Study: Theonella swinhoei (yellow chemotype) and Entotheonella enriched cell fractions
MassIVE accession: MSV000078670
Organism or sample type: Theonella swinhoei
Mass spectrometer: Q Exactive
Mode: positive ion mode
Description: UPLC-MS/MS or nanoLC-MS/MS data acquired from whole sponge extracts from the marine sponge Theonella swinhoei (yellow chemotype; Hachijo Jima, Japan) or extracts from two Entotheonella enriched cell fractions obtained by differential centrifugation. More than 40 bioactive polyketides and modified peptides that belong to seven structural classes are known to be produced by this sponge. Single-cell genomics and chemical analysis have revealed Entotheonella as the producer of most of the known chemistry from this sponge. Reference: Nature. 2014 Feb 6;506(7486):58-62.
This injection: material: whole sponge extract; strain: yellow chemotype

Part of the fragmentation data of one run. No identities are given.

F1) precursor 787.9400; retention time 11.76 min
125.0955 : 5 | 135.0795 : 16 | 163.0744 : 5 | 175.1176 : 22 | 180.1003 : 6
181.0844 : 100 | 182.0880 : 18 | 198.1107 : 8 | 215.1127 : 4 | 241.1260 : 7
245.1254 : 6 | 485.2731 : 21 | 486.2773 : 6 | 517.2966 : 9 | 520.3064 : 19
534.3196 : 15 | 535.3096 : 19 | 608.3216 : 9 | 620.3327 : 5 | 633.3577 : 6
700.3760 : 5 | 718.3971 : 17 | 719.3994 : 6 | 732.4186 : 5 | 748.4070 : 9
749.4136 : 6 | 762.4169 : 30 | 763.4246 : 16

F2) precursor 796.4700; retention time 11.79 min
485.2714 : 6 | 487.2862 : 9 | 517.2990 : 14 | 518.2998 : 5 | 519.3116 : 20
520.3182 : 7 | 534.3260 : 7 | 535.3129 : 10 | 536.3398 : 6 | 537.3264 : 11
565.3186 : 4 | 608.3236 : 22 | 609.3294 : 9 | 610.3391 : 27 | 611.3416 : 8
714.4026 : 5 | 716.4174 : 11 | 717.4169 : 5 | 732.4102 : 14 | 733.4147 : 6
734.4260 : 28 | 735.4292 : 13 | 736.4349 : 4 | 762.4215 : 72 | 763.4249 : 47
764.4359 : 100 | 765.4390 : 53 | 766.4434 : 12

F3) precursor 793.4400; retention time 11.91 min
241.1272 : 4 | 483.2553 : 7 | 515.2832 : 17 | 516.2829 : 7 | 517.2922 : 3
532.3082 : 18 | 533.3029 : 14 | 534.3112 : 3 | 606.3066 : 35 | 607.3133 : 14
608.3216 : 9 | 712.3877 : 10 | 713.3845 : 3 | 730.3959 : 30 | 731.4012 : 14
732.4037 : 4 | 760.4066 : 100 | 761.4097 : 54 | 762.4190 : 40 | 763.4259 : 15

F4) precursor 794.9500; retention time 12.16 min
120.0800 : 5 | 127.0857 : 7 | 135.0793 : 5 | 153.0898 : 4 | 155.0803 : 19
163.0739 : 5 | 175.1178 : 10 | 181.0845 : 36 | 182.0879 : 4 | 228.1201 : 10
229.1528 : 100 | 254.1348 : 4 | 376.2184 : 4 | 485.2719 : 8 | 486.2681 : 5
517.2980 : 14 | 518.3048 : 5 | 534.3246 : 8 | 535.3117 : 13 | 565.3163 : 5
608.3243 : 13 | 609.3279 : 5 | 714.4061 : 5 | 732.4109 : 10 | 733.4131 : 6
762.4225 : 26 | 763.4244 : 14 | 764.4252 : 5

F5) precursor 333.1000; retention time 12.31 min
98.9838 : 100 | 100.9881 : 3 | 117.0691 : 3 | 176.9878 : 11 | 202.9602 : 13
220.9705 : 10 | 331.2051 : 8

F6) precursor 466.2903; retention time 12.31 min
83.1083 : 7 | 101.0594 : 12 | 118.9128 : 7 | 196.1672 : 15 | 242.1726 : 100
402.0064 : 7

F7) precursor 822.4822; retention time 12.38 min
70.0653 : 57 | 92.0439 : 6 | 95.0857 : 4 | 107.0485 : 4 | 119.0851 : 4
120.0804 : 4 | 123.9430 : 3 | 126.0541 : 4 | 153.0894 : 3 | 163.0740 : 7
165.0891 : 4 | 181.0842 : 16 | 186.1223 : 15 | 195.1122 : 4 | 203.1477 : 4
263.1372 : 100 | 264.1386 : 9 | 359.6829 : 4 | 360.1889 : 60 | 377.0575 : 4
395.0428 : 4 | 515.3177 : 17 | 545.3246 : 4 | 547.3384 : 5 | 565.3563 : 8
610.0960 : 4 | 638.3701 : 8 | 779.6668 : 4

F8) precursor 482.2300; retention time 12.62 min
194.2162 : 3 | 296.1084 : 18 | 390.2756 : 4 | 418.2193 : 4 | 450.2062 : 100
451.2065 : 27 | 452.2148 : 5 | 482.2331 : 6

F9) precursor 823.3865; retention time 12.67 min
120.0800 : 44 | 149.0256 : 12 | 166.0519 : 100 | 167.0551 : 4 | 177.1010 : 8
205.0624 : 11 | 205.0954 : 8 | 215.1377 : 18 | 219.0775 : 8 | 262.1168 : 4
276.0985 : 10 | 279.1342 : 39 | 318.1465 : 15 | 361.1889 : 4 | 445.1790 : 4
473.1685 : 6 | 484.2162 : 8 | 568.2468 : 4 | 592.2483 : 12 | 602.2310 : 11
620.2422 : 4 | 687.3173 : 8 | 705.3289 : 8 | 715.3120 : 29 | 716.3145 : 11
733.3260 : 12 | 790.4532 : 9 | 791.4522 : 10

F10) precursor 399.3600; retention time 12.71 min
224.0819 : 5 | 225.0667 : 5 | 225.0891 : 100 | 226.0924 : 19 | 267.1355 : 75
268.1390 : 16 | 268.2967 : 24 | 269.0420 : 8

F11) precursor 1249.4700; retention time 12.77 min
115.0860 : 24 | 150.0901 : 7 | 166.1091 : 4 | 173.0699 : 31 | 174.0722 : 4
182.1521 : 32 | 183.1479 : 6 | 193.1318 : 69 | 194.1354 : 5 | 214.1537 : 5
221.1262 : 7 | 247.0687 : 14 | 280.1284 : 100 | 281.1313 : 16 | 285.1451 : 6
299.1351 : 6 | 308.1236 : 40 | 314.1469 : 97 | 315.1493 : 19 | 371.1665 : 32
419.1339 : 4 | 486.2072 : 19 | 568.1321 : 13 | 594.1309 : 5 | 596.1279 : 6
676.1272 : 4 | 812.4461 : 4 | 942.9721 : 4

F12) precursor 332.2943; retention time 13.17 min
57.0703 : 8 | 88.0757 : 3 | 92.0369 : 10 | 98.9838 : 100 | 100.9881 : 3
114.0714 : 11 | 124.0863 : 3 | 332.2941 : 11
